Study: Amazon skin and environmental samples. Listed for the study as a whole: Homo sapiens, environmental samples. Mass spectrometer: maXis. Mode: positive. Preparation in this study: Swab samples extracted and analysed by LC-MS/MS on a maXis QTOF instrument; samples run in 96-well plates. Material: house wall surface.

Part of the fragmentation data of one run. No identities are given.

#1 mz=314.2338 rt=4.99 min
85.0661 15
124.0403 9
127.0729 11
135.0761 10
137.0929 9
137.1357 12
142.1225 12
167.1063 9
171.1008 10
197.1121 11
214.1443 11
254.7617 9
279.1955 16
281.2194 9
284.2236 23
295.1839 12
296.2216 12
314.2358 100

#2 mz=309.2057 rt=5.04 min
105.0694 87
109.0632 49
109.0980 46
113.0595 53
125.0957 61
135.0787 52
167.1065 60
183.0615 100
193.1193 79
207.1432 53
275.2028 74
289.1802 78
290.1891 83
290.2128 53
291.1962 82
291.2546 43
293.2132 57
309.2092 62

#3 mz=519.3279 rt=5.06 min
139.1102 6
145.1034 6
147.1148 6
219.0972 6
233.1518 6
247.1689 6
251.1291 6
333.1689 7
342.3054 7
345.2285 6
357.2403 6
360.3122 19
461.2769 6
484.3225 6
501.3206 7
503.3305 7
517.3101 27
519.3291 100

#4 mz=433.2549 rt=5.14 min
93.0744 5
125.0975 12
127.1124 8
135.0795 7
164.0729 5
173.1382 6
227.1215 7
229.1531 6
245.1343 8
277.1700 6
318.2004 8
333.2112 7
395.2751 7
415.2358 9
417.2629 8
417.2926 5
431.2383 13
433.2561 100

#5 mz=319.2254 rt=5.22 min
89.0597 21
109.0668 10
121.1021 25
123.0482 12
125.0990 10
135.0786 12
155.1067 16
157.0851 16
179.1141 12
183.1691 21
195.1200 11
215.1891 10
257.1875 11
285.2245 12
301.1783 14
317.1732 12
317.2076 18
319.2239 100

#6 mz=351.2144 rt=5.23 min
99.0434 6
105.0716 5
107.0855 6
119.0833 8
147.1172 9
151.0995 8
165.1288 6
189.0283 6
221.1145 6
235.1264 7
257.1952 6
291.1975 13
310.6639 5
333.2018 10
335.2816 11
340.2083 6
349.2049 12
351.2130 100

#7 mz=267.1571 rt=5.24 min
81.0692 13
93.0737 7
99.0875 7
121.1029 11
127.1155 7
133.1010 7
143.0749 7
167.1022 10
177.1290 8
184.0918 7
189.0475 8
193.1257 8
243.0541 7
246.1229 7
249.1478 10
249.1820 8
251.1636 10
267.1577 100

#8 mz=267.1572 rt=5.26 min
107.0827 14
121.1030 11
131.0879 9
143.1081 11
145.0913 9
149.1340 8
154.1202 21
178.9916 9
203.1769 12
209.1226 8
225.1024 8
232.1422 16
237.1088 9
238.2254 10
247.1498 10
249.1163 9
251.2004 21
267.1570 100

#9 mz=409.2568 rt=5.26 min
99.0795 22
125.0686 11
127.0733 13
145.1008 11
149.1325 10
159.1152 11
223.1295 13
253.1965 14
275.1964 13
311.2195 17
339.2187 12
355.2306 11
371.2579 13
377.2703 12
389.2672 11
393.2501 12
407.2374 29
409.2552 100

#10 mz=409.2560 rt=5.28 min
99.0445 17
107.0826 12
125.0990 13
157.1210 18
171.1337 10
199.1352 11
209.1531 11
213.1291 10
269.1868 12
291.1625 12
293.1709 11
310.3456 13
389.1933 11
389.2680 15
393.2624 18
407.1990 16
407.2443 19
409.2553 100

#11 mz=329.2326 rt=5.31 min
109.1006 48
111.0861 40
115.0394 44
139.0748 51
139.1142 43
155.1076 100
157.0974 37
158.1207 37
171.0986 55
277.2171 78
280.1502 37
293.2119 100
295.2058 56
295.2322 64
297.1377 42
307.1450 37
311.1862 38
329.2278 64

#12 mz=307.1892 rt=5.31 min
99.0453 19
111.0439 16
115.0451 20
127.0384 17
127.0743 18
149.0937 22
161.1222 16
193.1232 21
196.0985 22
197.1551 17
209.1053 16
227.1618 19
235.1201 16
289.2107 22
291.1961 26
291.2535 31
305.2074 18
307.1905 100

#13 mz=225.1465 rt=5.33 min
85.0642 17
107.0847 38
119.0888 18
123.0811 33
124.0048 18
139.0724 21
143.1080 27
149.1373 21
151.0737 23
165.1313 19
171.1115 18
175.0346 20
177.1054 26
201.1247 18
201.9799 20
207.1018 22
209.1530 47
225.1481 100

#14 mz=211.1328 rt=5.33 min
86.0959 19
99.0435 27
109.0999 25
111.0799 16
111.1163 18
125.9919 19
133.0977 20
137.1012 16
137.1297 18
153.0920 22
171.1089 17
175.1089 19
175.1479 24
183.0195 19
193.1248 34
193.1585 23
195.0892 18
211.1332 100

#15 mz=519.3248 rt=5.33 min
128.0847 10
156.1419 16
261.1024 10
265.1447 13
267.1620 13
283.1786 15
288.1255 10
317.1759 11
322.1774 10
323.6779 9
335.2130 16
363.6901 9
403.2780 13
461.2813 12
462.2881 11
501.3351 10
517.3146 87
519.3282 100

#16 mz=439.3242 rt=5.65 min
89.0622 68
95.0501 63
113.1337 43
125.0986 65
133.0845 100
157.0997 55
175.1227 47
177.1134 56
183.1405 64
199.1222 85
221.1408 65
222.1382 45
225.1290 47
277.2112 42
311.2207 44
327.1986 51
363.2276 43
439.3248 73

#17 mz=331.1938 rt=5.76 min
105.0731 38
106.0523 24
113.0947 39
119.0835 32
121.0997 26
123.1164 35
133.0907 36
145.1055 25
173.1198 25
185.1504 27
276.1811 26
295.2290 28
313.1875 49
314.1884 31
315.1779 29
315.2389 26
329.3609 32
331.1931 100

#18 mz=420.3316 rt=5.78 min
83.0863 10
93.0687 12
118.0820 9
120.0658 14
139.1192 10
161.1321 9
162.0741 20
165.0955 10
177.1344 15
231.1434 13
265.1429 15
327.2068 10
372.2091 10
377.1810 10
385.2299 16
385.2675 11
404.2765 10
420.3306 100

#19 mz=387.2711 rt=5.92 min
93.0738 11
95.0830 16
109.1040 11
125.0960 15
149.1396 10
160.0689 10
161.1397 13
171.1296 10
231.1706 10
237.2188 15
258.2032 15
291.2079 10
352.2332 12
353.2400 15
366.1737 11
370.2891 12
385.2355 19
387.2728 100

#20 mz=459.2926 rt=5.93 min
97.0648 3
145.1041 2
159.0644 2
159.1158 4
171.1037 2
176.1172 2
179.1112 2
187.1545 2
263.2313 2
403.2340 2
423.2649 2
425.3166 3
441.3009 2
441.3390 2
443.2995 5
443.3543 2
457.3291 3
459.2928 100

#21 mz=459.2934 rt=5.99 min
81.0692 5
99.0453 7
135.0484 9
145.0961 8
147.1243 6
149.1304 6
173.1316 8
185.1411 7
187.1150 5
191.1002 5
199.1477 5
389.1790 7
440.2881 8
441.3233 6
443.2911 8
443.2986 7
457.3165 10
459.2926 100

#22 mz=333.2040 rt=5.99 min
101.0997 17
102.0535 24
159.1198 14
191.1195 14
197.1105 14
203.1741 14
209.1542 17
213.0624 15
248.1385 14
284.2950 19
295.2252 16
299.2560 14
314.0261 14
315.1877 18
317.2166 19
331.1870 16
331.2488 15
333.2032 100

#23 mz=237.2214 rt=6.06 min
95.0823 29
97.1021 29
109.1082 29
125.0964 27
127.1124 31
134.1097 29
135.1148 27
137.1333 27
155.0632 38
155.1062 36
155.1424 28
163.0762 31
163.1143 30
188.0563 36
193.1199 36
195.1003 29
221.1911 38
237.2238 100

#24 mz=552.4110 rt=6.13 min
95.0502 59
109.1014 49
124.0890 36
125.0971 37
157.0985 49
161.1045 36
189.1675 57
199.1800 69
213.1611 51
227.1748 37
267.1541 39
295.2361 55
326.2376 36
340.2559 46
517.3518 56
537.3289 39
549.3759 39
552.4078 100

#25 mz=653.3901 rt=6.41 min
89.0596 7
91.0565 21
105.0685 9
171.0127 10
185.0249 16
186.0307 11
285.1517 12
309.1884 26
317.2330 7
327.1983 100
327.2657 11
328.2018 37
345.2094 76
346.2122 10
361.2384 9
368.2327 10
633.3601 9
639.4157 9

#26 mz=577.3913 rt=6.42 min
109.0979 8
113.0959 6
135.1246 6
179.1059 5
221.1379 6
227.1711 5
273.1914 6
277.2120 6
284.3308 23
285.3275 8
295.2248 6
407.3366 7
560.3784 5
563.3799 6
574.3282 8
574.4233 6
575.3291 7
577.3930 100

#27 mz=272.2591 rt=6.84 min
97.1034 15
101.0578 8
111.0790 9
114.1365 9
115.0964 8
120.0804 9
121.0999 8
156.1347 8
203.0865 9
211.1747 8
211.2040 8
219.2106 13
240.1309 8
250.1376 9
253.2537 9
254.2471 15
255.2159 9
272.2606 100

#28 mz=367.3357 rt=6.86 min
81.0697 26
96.0920 12
111.1152 11
133.0850 11
145.1345 16
147.1165 20
159.1157 28
161.1362 13
163.1474 12
165.1290 11
205.1257 11
223.1174 13
229.1382 16
274.1962 14
317.1802 11
348.3233 11
351.2755 21
367.3359 100

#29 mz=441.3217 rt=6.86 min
97.0637 49
107.0827 48
121.0670 46
133.0862 68
165.0932 63
175.1259 37
177.1128 41
183.1112 42
265.3086 37
269.1597 41
315.1798 100
423.3284 56
424.3378 48
425.3340 39
426.3262 36
439.2906 46
439.3200 53
439.3516 60

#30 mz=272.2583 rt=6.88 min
85.1027 20
87.0264 23
95.0845 36
121.0670 21
123.1165 26
130.0974 20
139.1124 24
155.0298 22
192.1790 25
193.1946 21
211.2078 39
217.1590 24
217.1955 22
219.2146 36
231.1346 24
241.1206 21
253.2103 39
272.2545 100

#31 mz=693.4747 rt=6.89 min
159.1398 5
167.1107 5
184.0725 5
189.1266 5
243.1159 5
276.1582 5
277.1800 5
399.2334 6
432.8953 5
472.8836 5
519.3327 6
596.5897 5
673.4272 6
675.3778 7
677.4292 5
691.4510 6
691.5273 5
693.4755 100

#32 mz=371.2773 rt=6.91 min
85.0647 7
91.0557 8
135.1223 9
149.1277 7
152.1190 7
153.1260 8
161.1323 9
182.1177 7
193.1946 7
199.1729 8
292.6790 7
299.2732 8
335.2899 10
353.2904 8
355.2249 7
369.2048 7
369.2964 7
371.2754 100

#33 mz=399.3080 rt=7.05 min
87.0449 6
95.0874 14
97.0649 6
97.1002 6
102.0615 6
119.0873 6
133.1010 9
135.1178 11
167.1790 6
175.1481 10
191.1415 7
191.1788 17
195.1362 9
299.1579 8
363.3053 7
365.3301 10
383.2937 7
399.3068 100

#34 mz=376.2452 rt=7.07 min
106.0482 7
119.0823 7
143.0839 7
181.1952 6
182.9953 7
183.1029 7
195.1222 12
196.1179 7
243.1250 7
264.1188 13
269.1430 6
313.1386 6
316.2220 11
355.2245 8
356.2632 6
356.3383 8
368.2310 7
376.2473 100

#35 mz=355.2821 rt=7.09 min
111.0815 9
113.1339 10
115.0855 9
123.1172 10
133.1015 10
136.1101 10
155.1399 13
161.1297 14
182.1184 13
200.1281 18
217.1237 10
234.2337 9
245.2238 20
263.2361 22
310.3306 10
336.2882 10
337.2711 20
355.2809 100

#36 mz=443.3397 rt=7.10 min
95.0845 6
97.0981 8
105.0671 6
109.0989 7
169.0838 9
231.1042 6
231.2088 6
259.1683 11
294.1942 7
329.2383 6
399.3288 6
409.3116 11
423.3310 8
425.3132 11
427.3190 12
441.3237 27
441.4501 7
443.3343 100

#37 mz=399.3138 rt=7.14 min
95.0863 7
121.1025 5
125.1333 5
151.1127 4
189.1647 5
191.1763 7
195.1350 8
199.0732 8
223.1483 5
299.1635 5
331.1854 5
337.2766 5
358.3074 5
363.3205 6
392.2240 5
397.2365 7
397.3165 9
399.3095 100

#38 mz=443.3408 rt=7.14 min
105.0678 61
159.1191 73
161.1321 65
177.1646 62
191.1789 84
215.1764 64
217.1911 58
317.2009 70
347.3351 61
399.3182 66
409.3031 62
409.3633 56
423.3669 54
425.3086 67
425.3169 55
425.3239 79
426.3421 57
441.3306 100

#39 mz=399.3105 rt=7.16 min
105.0698 6
109.1023 5
121.1009 6
123.1185 6
129.0562 6
129.0901 6
133.1053 7
149.1339 11
155.0952 7
169.1224 6
203.1739 6
203.1937 8
229.1535 6
309.2807 6
336.3099 7
397.2862 8
397.4159 6
399.3071 100

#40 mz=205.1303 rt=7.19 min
130.0881 34
141.1030 52
162.1000 22
167.0246 28
168.1441 31
178.1210 52
179.1244 18
184.9826 26
188.1215 21
189.0197 41
205.1281 100

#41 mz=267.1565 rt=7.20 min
87.0467 9
97.0992 6
99.0405 6
100.9538 6
114.0917 7
135.1153 6
148.1242 6
163.1142 7
169.1227 6
171.1203 8
186.1115 10
194.1213 6
244.0869 7
248.1602 8
249.1854 6
250.1592 6
265.1488 7
267.1589 100

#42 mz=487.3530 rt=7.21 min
111.0795 8
139.0748 9
163.1472 10
173.1233 11
195.1392 12
211.0942 9
217.1573 12
281.1559 7
367.2704 7
440.3099 10
441.3336 12
443.3522 11
467.3966 9
469.3264 14
484.3281 12
485.3216 14
485.3650 14
487.3540 100

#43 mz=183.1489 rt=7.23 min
85.0660 15
97.0648 13
99.9674 8
101.0577 14
105.0321 16
112.0853 11
119.0844 18
124.0889 11
140.0847 10
147.0783 15
156.1384 100
157.1443 11
161.9711 13
165.0828 11
167.1146 12
183.1509 72

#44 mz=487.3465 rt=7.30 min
186.1474 7
201.1319 8
261.0899 6
293.2304 9
299.1649 8
340.2832 6
381.3177 6
423.3272 17
439.3209 9
441.3360 10
467.3126 7
468.4106 7
468.4164 20
469.3305 50
469.4065 9
470.3350 41
485.3306 42
487.3524 100

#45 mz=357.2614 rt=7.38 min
83.0828 8
89.0015 7
104.0677 7
121.1029 8
125.0942 7
135.1187 10
150.1369 8
263.2160 8
325.2681 7
338.3417 20
338.7136 7
339.2857 9
340.2630 8
340.3474 7
355.2805 19
355.3169 15
355.4228 8
357.2620 100

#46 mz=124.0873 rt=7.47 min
123.0739 11
123.0938 27
124.0313 3
124.0876 100
124.1234 14

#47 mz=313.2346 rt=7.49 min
89.0615 6
95.0870 6
99.1205 9
111.1151 7
140.0894 6
191.0781 6
197.1606 8
228.0348 7
241.1267 6
249.1885 6
271.1723 7
286.2188 6
289.1963 8
295.1581 6
306.2466 6
311.1858 6
311.2244 7
313.2350 100

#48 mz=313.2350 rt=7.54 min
93.0700 5
97.0648 5
107.0908 7
111.1109 6
115.0408 5
116.0837 5
139.1099 10
153.0890 5
181.1631 6
185.1450 5
210.1904 5
213.1145 5
244.0869 5
254.1011 6
293.0191 5
295.1874 9
295.2899 6
313.2353 100

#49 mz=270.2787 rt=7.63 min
88.0812 5
102.0926 5
111.1215 4
130.1247 5
139.9861 4
147.1195 4
180.1372 4
181.1125 4
187.1171 5
187.1470 4
199.1394 4
210.1215 4
211.1140 4
228.1222 4
229.2118 4
235.2727 6
251.1951 4
270.2791 100

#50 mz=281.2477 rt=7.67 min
79.0572 38
93.0718 62
95.0849 52
97.1006 84
109.1013 52
111.0797 47
111.1188 37
121.1002 59
125.0940 59
128.1064 45
161.1286 42
175.1467 39
193.1611 61
199.1698 70
245.2242 87
247.2426 62
263.2369 100
265.2527 79

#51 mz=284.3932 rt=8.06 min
81.0989 42
97.1363 100
102.1284 58
109.1355 46
115.1509 34
121.1431 52
125.1386 72
135.1641 88
139.1576 78
150.1849 36
153.1843 40
163.2045 37
181.2191 50
182.2266 41
185.2181 53
205.2637 37
209.2615 62
213.2587 89

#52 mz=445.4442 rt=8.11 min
111.1353 14
135.1406 28
187.1434 9
191.1396 11
205.1579 10
231.1816 10
273.2287 16
287.2511 10
315.3180 11
409.4174 41
410.4210 14
425.4491 10
427.4331 43
428.4347 15
429.4400 11
443.4110 18
443.4639 11
445.4448 100

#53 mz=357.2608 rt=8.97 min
95.0462 2
107.0703 3
111.0794 2
111.1184 2
145.0768 3
184.0240 2
192.0521 3
196.1124 2
209.1368 2
219.1733 2
269.1300 2
269.1528 2
272.0831 2
315.1365 2
355.2834 10
355.3745 2
355.4133 3
357.2602 100

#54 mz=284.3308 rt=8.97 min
101.0557 2
121.1062 2
149.0960 3
171.1141 3
196.1124 2
201.1360 2
203.8972 3
212.0767 3
224.1428 3
241.1204 2
242.1371 2
243.0320 2
249.0755 2
249.1869 3
265.1787 3
267.1637 2
282.2202 2
284.3305 100

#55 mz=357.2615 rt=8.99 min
107.0708 12
125.1297 3
168.0565 3
199.1054 4
210.1183 3
221.0728 3
243.1839 4
269.1006 3
294.1227 3
296.2951 3
297.3149 3
311.1752 3
316.2280 4
317.2222 3
325.1961 3
329.1914 3
355.2837 19
357.2609 100

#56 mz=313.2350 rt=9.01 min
99.1184 3
113.1332 4
119.0844 3
156.1070 3
169.1924 4
177.1000 4
184.1426 4
186.1390 4
187.0922 4
210.1182 4
254.2856 4
268.2923 3
269.0418 4
285.3548 3
296.2642 5
297.1682 3
298.2110 4
313.2354 100

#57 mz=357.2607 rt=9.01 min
149.1275 4
177.0815 3
202.0165 5
213.1811 4
225.1319 4
227.2188 3
233.1122 3
275.1610 3
288.1288 3
295.0472 4
300.2434 3
305.2487 3
338.3463 5
343.0664 3
355.1607 4
355.2788 13
355.3802 4
357.2626 100

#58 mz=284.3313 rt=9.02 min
83.0863 4
97.1000 2
99.1164 3
101.0576 2
121.1062 5
134.0957 3
135.1060 2
155.1745 2
169.1950 3
187.1058 3
223.2447 4
225.1051 2
246.0693 3
252.1344 3
265.0458 2
265.1494 2
265.2498 3
284.3315 100

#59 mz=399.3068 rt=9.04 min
111.1182 7
137.1308 8
147.1159 12
161.1254 7
162.1430 7
175.1463 6
199.0763 7
204.1924 9
239.1578 8
255.0279 8
299.1627 10
300.1641 7
345.2238 6
364.1448 8
396.4598 7
397.3813 13
397.7909 6
399.3058 100

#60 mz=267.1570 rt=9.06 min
93.0662 8
101.0617 9
119.0824 6
163.0864 8
172.0960 6
173.0885 7
186.1142 34
187.1115 6
187.1305 7
193.1227 6
194.0771 7
195.0643 5
207.0892 7
225.2366 7
249.1495 12
250.1503 12
265.1400 7
267.1579 100
